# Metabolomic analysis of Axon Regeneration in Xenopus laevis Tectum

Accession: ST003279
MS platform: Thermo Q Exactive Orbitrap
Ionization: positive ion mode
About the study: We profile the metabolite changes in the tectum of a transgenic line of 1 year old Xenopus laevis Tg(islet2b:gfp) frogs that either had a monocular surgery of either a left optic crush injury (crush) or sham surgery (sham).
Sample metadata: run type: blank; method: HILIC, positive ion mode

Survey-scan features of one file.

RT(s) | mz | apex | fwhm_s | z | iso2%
94 | 541.259 | 4.3e4 | 6 | - | -
98 | 144.981 | 2.4e5 | 6 | - | -
98 | 208.117 | 2.0e5 | 7 | - | -
98 | 195.122 | 2.0e5 | 8 | - | -
98 | 215.124 | 1.8e5 | 8 | - | -
98 | 251.184 | 1.6e5 | 8 | - | -
98 | 127.123 | 1.5e5 | 8 | - | -
98 | 90.977 | 1.4e5 | 7 | - | -
98 | 173.078 | 1.1e5 | 8 | - | -
98 | 239.148 | 1.1e5 | 8 | - | -
98 | 146.980 | 1.0e5 | 9 | - | -
98 | 104.992 | 1.0e5 | 13 | - | -
98 | 148.096 | 8.0e4 | 8 | - | -
98 | 301.074 | 7.6e4 | 11 | - | -
98 | 136.112 | 7.5e4 | 9 | - | -
98 | 255.155 | 6.9e4 | 8 | - | -
98 | 155.117 | 6.5e4 | 11 | - | -
98 | 156.041 | 6.0e4 | 10 | - | -
98 | 291.215 | 5.9e4 | 7 | - | -
98 | 140.068 | 5.7e4 | 8 | - | -
98 | 233.174 | 4.6e4 | 13 | - | -
98 | 117.102 | 4.4e4 | 14 | - | -
98 | 195.148 | 1.3e5 | 9 | - | -
98 | 210.133 | 4.4e4 | 14 | - | -
99 | 284.316 | 4.9e4 | 14 | - | -
101 | 273.166 | 4.8e5 | 8 | 1 | -
101 | 118.086 | 4.7e5 | 6 | - | -
101 | 132.101 | 4.5e5 | 8 | - | -
101 | 100.112 | 4.4e5 | 13 | 1 | -
101 | 141.138 | 4.0e5 | 9 | 1 | -
101 | 284.205 | 3.8e5 | 7 | - | -
101 | 155.144 | 3.5e5 | 8 | - | -
101 | 256.174 | 3.5e5 | 15 | - | -
101 | 240.179 | 2.8e5 | 7 | 1 | -
101 | 130.159 | 2.6e5 | 15 | - | -
101 | 337.145 | 2.6e5 | 7 | 1 | -
101 | 256.262 | 2.2e5 | 15 | 1 | -
101 | 123.079 | 2.2e5 | 10 | - | -
101 | 321.220 | 2.2e5 | 6 | 1 | -
101 | 119.118 | 2.1e5 | 7 | - | -
101 | 284.336 | 2.0e5 | 9 | - | -
101 | 212.148 | 1.9e5 | 8 | - | -
101 | 313.320 | 1.7e5 | 8 | - | -
101 | 336.273 | 1.3e5 | 8 | - | -
101 | 285.289 | 1.3e5 | 8 | 1 | -
101 | 114.127 | 1.3e5 | 8 | - | -
101 | 129.138 | 1.2e5 | 9 | - | -
101 | 250.200 | 1.1e5 | 7 | - | -
101 | 132.003 | 1.1e5 | 7 | - | -
101 | 299.304 | 1.1e5 | 8 | - | -
101 | 296.242 | 1.1e5 | 7 | - | -
101 | 268.210 | 1.1e5 | 7 | - | -
101 | 233.077 | 9.9e4 | 8 | - | -
101 | 284.319 | 9.1e4 | 15 | - | -
101 | 258.278 | 8.3e4 | 8 | - | -
101 | 158.153 | 8.3e4 | 15 | - | -
101 | 202.179 | 7.8e4 | 8 | - | -
101 | 301.203 | 7.8e4 | 8 | - | -
101 | 155.154 | 7.4e4 | 15 | - | -
101 | 428.335 | 7.2e4 | 7 | - | -
101 | 104.105 | 6.3e4 | 9 | - | -
101 | 172.979 | 6.1e4 | 8 | - | -
101 | 321.291 | 5.9e4 | 6 | - | -
101 | 350.165 | 5.4e4 | 7 | - | -
101 | 277.076 | 5.4e4 | 7 | - | -
101 | 508.319 | 5.2e4 | 6 | - | -
101 | 278.231 | 5.1e4 | 11 | - | -
101 | 197.208 | 4.9e4 | 9 | - | -
101 | 205.190 | 4.8e4 | 7 | - | -
101 | 544.249 | 4.6e4 | 6 | - | -
101 | 439.220 | 4.4e4 | 14 | - | -
102 | 222.169 | 6.0e4 | 7 | - | -
102 | 134.096 | 5.4e4 | 15 | - | -
102 | 82.053 | 5.0e4 | 7 | - | -
102 | 280.189 | 4.6e4 | 8 | - | -
102 | 165.138 | 4.2e4 | 9 | - | -
102 | 372.257 | 1.9e5 | 6 | 1 | -
102 | 516.387 | 1.3e5 | 6 | 1 | -
102 | 416.283 | 1.2e5 | 6 | - | -
102 | 560.413 | 9.1e4 | 6 | - | -
102 | 474.290 | 5.6e4 | 13 | - | -
102 | 594.374 | 5.3e4 | 6 | - | -
102 | 342.100 | 4.4e4 | 7 | - | -
103 | 346.309 | 4.8e5 | 8 | 1 | -
103 | 432.278 | 4.5e5 | 7 | - | -
103 | 261.130 | 4.4e5 | 9 | 1 | -
103 | 654.395 | 4.3e5 | 7 | 1 | 24
103 | 349.181 | 4.2e5 | 7 | 1 | -
103 | 522.317 | 4.0e5 | 8 | 1 | 34
103 | 597.337 | 3.7e5 | 3 | 1 | -
103 | 328.231 | 3.7e5 | 8 | 1 | -
103 | 342.335 | 3.6e5 | 3 | 1 | -
103 | 111.092 | 3.5e5 | 8 | - | -
103 | 277.113 | 3.4e5 | 8 | 1 | -
103 | 587.272 | 3.4e5 | 3 | 1 | 33
103 | 318.278 | 3.3e5 | 8 | 1 | -
103 | 365.155 | 3.3e5 | 7 | 1 | -
103 | 326.376 | 3.2e5 | 8 | - | -
103 | 409.181 | 3.2e5 | 3 | 1 | -
103 | 553.311 | 3.2e5 | 3 | 1 | -
103 | 393.207 | 3.1e5 | 7 | - | -
103 | 664.460 | 3.1e5 | 7 | 1 | 11
103 | 116.107 | 3.0e5 | 8 | - | -
103 | 631.298 | 3.0e5 | 3 | 1 | 45
103 | 698.421 | 3.0e5 | 8 | 1 | 31
103 | 81.045 | 3.0e5 | 7 | - | -
103 | 493.311 | 2.9e5 | 7 | 1 | -
103 | 321.129 | 2.8e5 | 3 | 1 | -
103 | 444.330 | 2.8e5 | 8 | 1 | -
103 | 527.272 | 2.6e5 | 3 | 1 | 24
103 | 641.363 | 2.6e5 | 3 | 1 | -
103 | 453.207 | 2.5e5 | 3 | - | -
103 | 478.291 | 2.4e5 | 7 | - | -
103 | 685.389 | 2.3e5 | 2 | - | -
103 | 368.423 | 2.3e5 | 7 | - | -
103 | 314.304 | 2.2e5 | 8 | - | -
103 | 115.123 | 2.2e5 | 2 | - | -
103 | 106.046 | 2.2e5 | 2 | - | -
103 | 308.242 | 2.2e5 | 8 | - | -
103 | 331.207 | 2.2e5 | 8 | - | -
103 | 296.293 | 2.2e5 | 6 | - | -
103 | 313.197 | 2.1e5 | 8 | 1 | -
103 | 708.486 | 2.1e5 | 7 | 1 | -
103 | 242.283 | 2.1e5 | 8 | - | -
103 | 371.090 | 2.1e5 | 3 | 1 | -
103 | 675.324 | 2.1e5 | 3 | 1 | 48
103 | 543.246 | 2.1e5 | 3 | - | -
103 | 101.107 | 2.1e5 | 7 | - | -
103 | 611.372 | 2.1e5 | 8 | - | -
103 | 94.065 | 2.0e5 | 7 | - | -
103 | 612.365 | 2.0e5 | 7 | - | -
103 | 312.288 | 2.0e5 | 8 | - | -
103 | 483.246 | 1.9e5 | 3 | - | -
103 | 449.285 | 1.9e5 | 7 | 1 | -
103 | 348.324 | 1.9e5 | 8 | - | -
103 | 153.138 | 1.8e5 | 9 | - | -
103 | 270.314 | 1.8e5 | 3 | - | -
103 | 472.361 | 1.8e5 | 8 | 1 | -
103 | 742.447 | 1.8e5 | 7 | 1 | 25
103 | 338.259 | 1.7e5 | 7 | 1 | 28
103 | 285.327 | 1.7e5 | 8 | - | -
103 | 279.083 | 1.7e5 | 8 | - | -
103 | 509.285 | 1.7e5 | 3 | 1 | -
103 | 277.104 | 1.7e5 | 8 | - | -
103 | 81.988 | 1.7e5 | 6 | - | -
103 | 537.337 | 1.7e5 | 7 | 1 | -
103 | 97.076 | 1.7e5 | 10 | - | -
103 | 437.233 | 1.6e5 | 7 | 1 | -
103 | 330.314 | 1.6e5 | 3 | - | -
103 | 366.290 | 1.6e5 | 8 | 1 | 36
103 | 581.363 | 1.6e5 | 3 | 1 | -
103 | 340.319 | 1.6e5 | 5 | - | -
103 | 497.233 | 1.6e5 | 3 | - | -
103 | 506.322 | 1.5e5 | 8 | 1 | -
103 | 719.349 | 1.5e5 | 3 | - | -
103 | 387.085 | 1.5e5 | 7 | 1 | -
103 | 91.054 | 1.5e5 | 8 | - | -
103 | 414.334 | 1.5e5 | 3 | - | -
103 | 106.065 | 1.4e5 | 7 | - | -
103 | 615.324 | 1.4e5 | 7 | 1 | -
103 | 368.350 | 1.3e5 | 3 | - | -
103 | 489.359 | 1.3e5 | 7 | - | -
103 | 465.259 | 1.3e5 | 5 | - | -
103 | 108.081 | 1.3e5 | 7 | - | -
103 | 312.361 | 1.2e5 | 8 | 1 | -
103 | 374.340 | 1.2e5 | 8 | 1 | -
103 | 571.298 | 1.2e5 | 7 | 1 | -
103 | 520.330 | 1.1e5 | 7 | - | -
103 | 193.180 | 1.1e5 | 3 | - | -
103 | 122.096 | 1.1e5 | 8 | - | -
103 | 786.473 | 1.1e5 | 8 | 1 | -
103 | 302.283 | 1.1e5 | 7 | - | -
103 | 150.127 | 1.1e5 | 8 | - | -
103 | 729.415 | 1.0e5 | 3 | - | -
103 | 495.088 | 1.0e5 | 7 | - | -
103 | 71.082 | 1.0e5 | 7 | - | -
103 | 434.265 | 1.0e5 | 7 | - | -
103 | 462.296 | 1.0e5 | 8 | - | -
103 | 550.348 | 9.9e4 | 6 | - | -
103 | 188.164 | 9.5e4 | 4 | - | -
103 | 763.375 | 9.5e4 | 4 | - | -
103 | 400.304 | 9.4e4 | 7 | - | -
103 | 659.350 | 8.6e4 | 3 | - | -
103 | 499.220 | 8.5e4 | 7 | - | -
103 | 480.288 | 8.5e4 | 7 | - | -
103 | 186.184 | 8.3e4 | 9 | - | -
103 | 228.231 | 8.2e4 | 9 | - | -
103 | 481.260 | 8.1e4 | 7 | - | -
103 | 389.249 | 7.9e4 | 7 | - | -
103 | 541.259 | 7.9e4 | 3 | - | -
103 | 169.169 | 7.8e4 | 6 | - | -
103 | 405.051 | 7.7e4 | 8 | - | -
103 | 545.243 | 7.6e4 | 5 | - | -
103 | 174.148 | 7.4e4 | 7 | - | -
103 | 405.259 | 7.3e4 | 8 | - | -
103 | 370.366 | 7.2e4 | 6 | - | -
103 | 460.309 | 7.2e4 | 6 | - | -
103 | 334.285 | 7.0e4 | 8 | - | -
103 | 425.285 | 6.9e4 | 7 | - | -
103 | 272.293 | 6.6e4 | 8 | - | -
103 | 242.246 | 6.6e4 | 5 | - | -
103 | 126.110 | 6.6e4 | 9 | - | -
103 | 753.515 | 6.5e4 | 3 | - | -
103 | 830.499 | 6.5e4 | 7 | - | -
103 | 499.394 | 6.3e4 | 3 | - | -
103 | 204.178 | 6.3e4 | 14 | - | -
103 | 144.138 | 6.2e4 | 8 | - | -
103 | 328.319 | 6.0e4 | 12 | - | -
103 | 90.091 | 6.0e4 | 14 | - | -
103 | 796.538 | 5.9e4 | 7 | - | -
103 | 436.397 | 5.9e4 | 7 | - | -
103 | 303.140 | 5.6e4 | 5 | - | -
103 | 116.143 | 5.6e4 | 14 | - | -
103 | 552.481 | 5.6e4 | 7 | - | -
103 | 174.184 | 5.6e4 | 15 | - | -
103 | 479.093 | 5.6e4 | 7 | - | -
103 | 570.455 | 5.5e4 | 7 | - | -
103 | 91.053 | 5.5e4 | 7 | - | -
103 | 75.094 | 5.5e4 | 6 | - | -
103 | 424.361 | 5.4e4 | 3 | - | -
103 | 669.415 | 5.4e4 | 7 | - | -
103 | 316.320 | 5.4e4 | 8 | - | -
103 | 604.439 | 5.4e4 | 6 | - | -
103 | 214.215 | 5.3e4 | 8 | - | -
103 | 342.210 | 5.3e4 | 7 | - | -
103 | 257.178 | 5.3e4 | 8 | - | -
103 | 477.308 | 5.2e4 | 7 | - | -
103 | 286.309 | 5.1e4 | 8 | - | -
103 | 283.174 | 5.1e4 | 9 | - | -
103 | 511.083 | 5.1e4 | 10 | - | -
103 | 200.200 | 5.0e4 | 8 | - | -
103 | 271.281 | 5.0e4 | 7 | - | -
103 | 378.196 | 4.9e4 | 7 | - | -
103 | 130.122 | 4.9e4 | 16 | - | -
103 | 172.132 | 4.9e4 | 16 | - | -
103 | 526.429 | 4.8e4 | 8 | - | -
103 | 280.299 | 4.7e4 | 14 | - | -
103 | 285.209 | 4.6e4 | 9 | - | -
103 | 200.236 | 4.6e4 | 8 | - | -
103 | 340.392 | 4.6e4 | 7 | - | -
103 | 141.102 | 4.5e4 | 9 | - | -
103 | 230.247 | 4.5e4 | 8 | - | -
103 | 145.133 | 4.5e4 | 18 | - | -
103 | 485.243 | 4.4e4 | 8 | - | -
103 | 807.401 | 4.3e4 | 16 | - | -
106 | 90.977 | 1.5e5 | 5 | - | -
106 | 291.215 | 5.8e4 | 5 | - | -
109 | 87.092 | 4.2e5 | 4 | - | -
109 | 488.356 | 4.1e5 | 5 | - | -
109 | 284.205 | 4.1e5 | 4 | 1 | -
109 | 282.314 | 3.8e5 | 4 | 1 | -
109 | 522.317 | 3.7e5 | 5 | - | -
109 | 328.231 | 3.6e5 | 5 | - | -
109 | 203.175 | 2.9e5 | 4 | - | -
109 | 273.166 | 2.9e5 | 4 | 1 | -
109 | 240.179 | 2.8e5 | 4 | 1 | -
109 | 69.045 | 2.8e5 | 4 | - | -
109 | 476.304 | 2.7e5 | 5 | 1 | -
109 | 346.309 | 2.6e5 | 5 | - | -
109 | 372.257 | 2.4e5 | 5 | - | -
109 | 277.113 | 2.3e5 | 5 | 1 | -
109 | 284.322 | 2.2e5 | 4 | - | -
109 | 478.291 | 2.1e5 | 4 | - | -
109 | 337.145 | 2.1e5 | 5 | 1 | -
109 | 308.242 | 2.0e5 | 5 | - | -
109 | 320.288 | 2.0e5 | 4 | - | -
109 | 568.340 | 1.8e5 | 5 | 1 | -
109 | 493.311 | 1.7e5 | 4 | 1 | -
109 | 301.328 | 1.7e5 | 4 | - | -
109 | 212.148 | 1.6e5 | 4 | - | -
109 | 115.123 | 1.6e5 | 4 | - | -
109 | 612.366 | 1.5e5 | 5 | - | -
109 | 342.335 | 1.5e5 | 4 | - | -
109 | 313.197 | 1.4e5 | 4 | - | -
109 | 527.272 | 1.4e5 | 5 | 1 | -
109 | 472.361 | 1.4e5 | 5 | 1 | -
109 | 516.387 | 1.4e5 | 5 | 1 | -
109 | 296.293 | 1.4e5 | 4 | - | -
109 | 365.156 | 1.3e5 | 4 | - | -
109 | 368.423 | 1.3e5 | 5 | - | -
109 | 506.322 | 1.3e5 | 4 | 1 | 42
109 | 437.234 | 1.3e5 | 5 | - | -
109 | 296.242 | 1.2e5 | 4 | - | -
109 | 312.288 | 1.2e5 | 5 | 1 | -
109 | 416.283 | 1.2e5 | 5 | - | -
109 | 524.314 | 1.2e5 | 5 | 1 | -
109 | 537.337 | 1.2e5 | 5 | - | -
109 | 321.129 | 1.2e5 | 4 | 1 | -
109 | 597.337 | 1.2e5 | 4 | - | -
109 | 587.272 | 1.1e5 | 4 | 1 | -
109 | 553.311 | 1.1e5 | 4 | - | -
109 | 560.413 | 1.1e5 | 4 | - | -
109 | 345.229 | 1.1e5 | 5 | - | -
109 | 250.200 | 1.1e5 | 4 | - | -
109 | 336.273 | 1.1e5 | 4 | - | -
109 | 409.182 | 1.1e5 | 4 | - | -
109 | 271.273 | 1.1e5 | 4 | 1 | -
109 | 699.424 | 1.1e5 | 5 | - | -
109 | 433.282 | 1.0e5 | 5 | - | -
109 | 299.305 | 1.0e5 | 4 | 1 | -
109 | 215.124 | 9.8e4 | 4 | - | -
109 | 268.210 | 9.8e4 | 4 | - | -
109 | 371.091 | 9.5e4 | 4 | - | -
109 | 338.259 | 9.3e4 | 5 | 1 | 31
109 | 277.104 | 9.1e4 | 4 | - | -
109 | 641.363 | 8.9e4 | 4 | - | -
109 | 279.083 | 8.9e4 | 5 | 1 | -
109 | 571.298 | 8.8e4 | 5 | - | -
109 | 374.340 | 8.6e4 | 4 | - | -
109 | 453.207 | 8.6e4 | 5 | - | -
109 | 550.348 | 8.5e4 | 5 | - | -
109 | 675.324 | 8.5e4 | 4 | - | -
109 | 306.305 | 8.3e4 | 4 | - | -
109 | 483.246 | 8.3e4 | 4 | - | -
109 | 434.265 | 8.2e4 | 4 | - | -
109 | 594.374 | 8.0e4 | 4 | - | -
109 | 449.285 | 7.9e4 | 5 | - | -
109 | 752.512 | 7.5e4 | 5 | - | -
109 | 709.489 | 7.3e4 | 5 | - | -
109 | 543.246 | 7.3e4 | 4 | - | -
109 | 71.082 | 7.3e4 | 5 | - | -
109 | 462.296 | 7.0e4 | 3 | - | -
109 | 330.314 | 6.7e4 | 4 | - | -
109 | 400.304 | 6.7e4 | 5 | - | -
109 | 121.974 | 6.5e4 | 5 | - | -
109 | 495.088 | 6.5e4 | 4 | - | -
109 | 387.085 | 6.2e4 | 5 | - | -
109 | 340.319 | 6.1e4 | 5 | - | -
109 | 146.980 | 5.9e4 | 4 | - | -
109 | 255.155 | 5.8e4 | 7 | - | -
109 | 428.335 | 5.7e4 | 5 | - | -
109 | 302.283 | 5.6e4 | 4 | - | -
109 | 280.189 | 5.4e4 | 5 | - | -
109 | 625.389 | 5.3e4 | 5 | - | -
109 | 391.192 | 5.2e4 | 4 | - | -
109 | 638.400 | 5.2e4 | 5 | - | -
109 | 378.196 | 5.0e4 | 4 | - | -
109 | 460.309 | 5.0e4 | 5 | - | -
109 | 405.259 | 4.9e4 | 4 | - | -
109 | 414.335 | 4.8e4 | 4 | - | -
109 | 214.216 | 4.6e4 | 4 | - | -
109 | 474.290 | 4.6e4 | 6 | - | -
109 | 468.387 | 4.6e4 | 5 | - | -
109 | 278.231 | 4.5e4 | 4 | - | -
109 | 389.249 | 4.4e4 | 4 | - | -
109 | 354.283 | 4.4e4 | 5 | - | -
109 | 403.191 | 4.2e4 | 6 | - | -
109 | 512.413 | 4.2e4 | 4 | - | -
109 | 286.330 | 4.2e4 | 4 | - | -
112 | 87.100 | 3.1e5 | 3 | - | -
112 | 103.095 | 2.7e5 | 3 | - | -
112 | 94.065 | 1.0e5 | 4 | - | -
112 | 101.107 | 8.3e4 | 3 | - | -
112 | 105.104 | 7.5e4 | 4 | - | -
112 | 291.215 | 4.8e4 | 5 | - | -
114 | 217.104 | 3.9e5 | 4 | - | -
114 | 132.101 | 3.2e5 | 4 | - | -
114 | 118.086 | 2.7e5 | 4 | - | -
114 | 155.144 | 2.6e5 | 4 | - | -
114 | 144.981 | 1.9e5 | 4 | - | -
114 | 284.323 | 1.7e5 | 4 | - | -
114 | 90.977 | 1.5e5 | 4 | - | -
114 | 119.118 | 1.3e5 | 4 | - | -
114 | 195.122 | 1.3e5 | 4 | - | -
114 | 104.992 | 1.2e5 | 4 | - | -
114 | 160.132 | 1.1e5 | 4 | - | -
114 | 321.220 | 1.0e5 | 4 | - | -
114 | 251.184 | 9.7e4 | 4 | - | -
114 | 172.979 | 8.1e4 | 4 | - | -
114 | 233.077 | 7.5e4 | 4 | - | -
114 | 121.974 | 7.4e4 | 4 | - | -
114 | 146.980 | 6.8e4 | 4 | - | -
114 | 114.110 | 6.8e4 | 5 | - | -
114 | 155.117 | 6.6e4 | 4 | - | -
114 | 188.164 | 4.9e4 | 4 | - | -
114 | 240.966 | 4.9e4 | 5 | - | -
114 | 169.159 | 4.7e4 | 4 | - | -
114 | 148.096 | 4.7e4 | 4 | - | -
114 | 301.073 | 4.5e4 | 4 | - | -
114 | 174.148 | 4.5e4 | 5 | - | -
114 | 193.180 | 4.4e4 | 4 | - | -
114 | 172.169 | 4.3e4 | 4 | - | -
119 | 240.179 | 4.0e5 | 7 | 1 | -
119 | 284.205 | 3.8e5 | 7 | 1 | -
119 | 328.231 | 3.0e5 | 7 | 1 | -
119 | 69.045 | 2.7e5 | 4 | - | -
119 | 95.060 | 2.3e5 | 6 | - | -
119 | 81.045 | 2.2e5 | 4 | - | -
119 | 111.092 | 2.1e5 | 9 | - | -
119 | 346.309 | 2.1e5 | 7 | - | -
119 | 296.242 | 1.8e5 | 7 | 1 | -
119 | 313.320 | 1.7e5 | 7 | 1 | -
119 | 284.338 | 1.6e5 | 6 | 1 | -
119 | 318.278 | 1.5e5 | 7 | 1 | -
119 | 123.079 | 1.5e5 | 6 | - | -
119 | 308.241 | 1.5e5 | 11 | 1 | -
119 | 314.304 | 1.5e5 | 9 | - | -
119 | 285.289 | 1.4e5 | 9 | 1 | -
119 | 97.076 | 1.3e5 | 4 | - | -
119 | 506.322 | 1.1e5 | 6 | 1 | 26
